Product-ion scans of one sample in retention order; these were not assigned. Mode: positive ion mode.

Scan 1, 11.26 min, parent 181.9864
data = [(55.9339, 417), (56.9643, 134), (72.9365, 85), (73.9447, 32), (84.9589, 999), (85.9623, 349), (90.9469, 290), (91.9546, 137), (102.9467, 74), (102.9693, 122), (103.9736, 42), (103.9821, 76), (104.9627, 50), (105.9618, 60), (105.9702, 58), (108.9573, 71), (119.9497, 50), (121.9923, 180), (122.0312, 34), (130.9810, 35), (136.0080, 125), (140.0030, 78), (144.9963, 31), (150.0257, 183), (154.0185, 104), (159.0123, 56), (164.0411, 101), (168.0560, 45)]

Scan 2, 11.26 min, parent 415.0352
data = [(61.0099, 43), (73.0460, 657), (80.9470, 50), (91.0564, 915), (107.9660, 94), (313.2039, 47), (326.9656, 71), (344.9747, 999), (415.0350, 193)]

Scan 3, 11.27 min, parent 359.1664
data = [(61.0102, 41), (73.0462, 586), (91.0566, 819), (93.0527, 37), (107.0516, 42), (123.0406, 116), (154.0354, 40), (230.9183, 36), (313.2015, 71), (324.9854, 115), (326.9653, 83), (331.2115, 47), (341.0161, 50), (342.9952, 99), (344.9751, 999), (345.9753, 134)]

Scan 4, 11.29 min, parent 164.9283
data = [(55.9339, 32), (56.9417, 320), (68.9815, 614), (72.9365, 148), (73.0129, 33), (74.9521, 74), (86.9920, 858), (88.9676, 51), (90.9469, 182), (91.0232, 82), (91.0535, 36), (101.0075, 139), (104.9070, 98), (104.9625, 254), (105.0024, 999), (109.0336, 34), (118.9417, 51), (119.0180, 916), (122.9729, 90), (123.0129, 160), (132.9018, 136), (133.0333, 30), (136.9522, 43), (137.0285, 232)]

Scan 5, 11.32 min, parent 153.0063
data = [(56.9643, 999), (60.9571, 195), (70.9798, 680), (79.0535, 44), (83.0483, 30), (84.9589, 519), (88.9518, 723), (88.9901, 272), (93.0690, 41), (102.9695, 69), (104.9472, 34), (106.9624, 125), (107.0003, 96), (111.0223, 41), (121.0274, 40), (125.0380, 31)]

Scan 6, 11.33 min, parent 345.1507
data = [(57.0130, 90), (84.9589, 999), (93.0540, 113), (102.9693, 238), (119.1252, 88), (123.0406, 680), (137.0562, 384), (179.0672, 123), (197.0770, 473), (211.0916, 107), (211.8308, 88), (271.1131, 279), (302.9288, 406), (316.9421, 163), (320.9394, 172), (345.1519, 155)]

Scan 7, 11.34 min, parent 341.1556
data = [(57.0694, 45), (61.0098, 47), (71.0850, 31), (73.0461, 695), (91.0565, 999), (209.0775, 59), (324.9848, 124), (341.1544, 45)]

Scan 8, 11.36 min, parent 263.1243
data = [(81.0693, 64), (84.9589, 999), (102.9695, 97), (135.0797, 37), (158.0148, 43), (158.9266, 49), (203.0568, 42), (216.9493, 144), (234.9595, 162), (235.0115, 42), (263.1239, 302)]

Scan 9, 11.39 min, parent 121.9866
data = [(56.9643, 105), (57.9343, 999), (59.9399, 88), (71.9513, 50), (79.0535, 56), (94.0641, 34), (107.0721, 37), (107.9706, 180)]

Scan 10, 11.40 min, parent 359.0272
data = [(55.0683, 32), (73.0460, 475), (91.0563, 659), (93.0531, 39), (107.0515, 46), (123.0408, 54), (224.0204, 36), (313.2027, 85), (324.9831, 88), (326.9646, 82), (341.0177, 36), (342.9944, 127), (344.9744, 999), (359.0247, 707)]

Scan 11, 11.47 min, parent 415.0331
data = [(73.0460, 680), (80.9471, 30), (91.0564, 896), (105.0719, 35), (107.9658, 90), (313.2026, 35), (326.9651, 49), (344.9253, 33), (344.9744, 999), (415.0344, 202)]

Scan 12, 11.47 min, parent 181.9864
data = [(55.9339, 339), (56.9643, 98), (72.9365, 70), (73.9445, 34), (84.9589, 999), (85.9624, 290), (90.9469, 272), (91.9547, 95), (102.9470, 40), (102.9694, 90), (103.9728, 45), (103.9820, 52), (104.9627, 49), (105.9619, 63), (105.9703, 52), (108.9577, 38), (119.9496, 42), (121.9925, 168), (122.0307, 30), (130.9812, 43), (136.0083, 98), (140.0032, 74), (144.9969, 31), (150.0256, 121), (154.0184, 84), (159.0122, 30), (164.0412, 93), (168.0539, 41)]

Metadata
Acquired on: Orbitrap Fusion Lumos
Study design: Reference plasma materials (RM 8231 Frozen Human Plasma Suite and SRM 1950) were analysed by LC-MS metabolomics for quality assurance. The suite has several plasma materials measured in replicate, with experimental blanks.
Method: C18 HSS T3, positive mode
Run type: blank
Dataset: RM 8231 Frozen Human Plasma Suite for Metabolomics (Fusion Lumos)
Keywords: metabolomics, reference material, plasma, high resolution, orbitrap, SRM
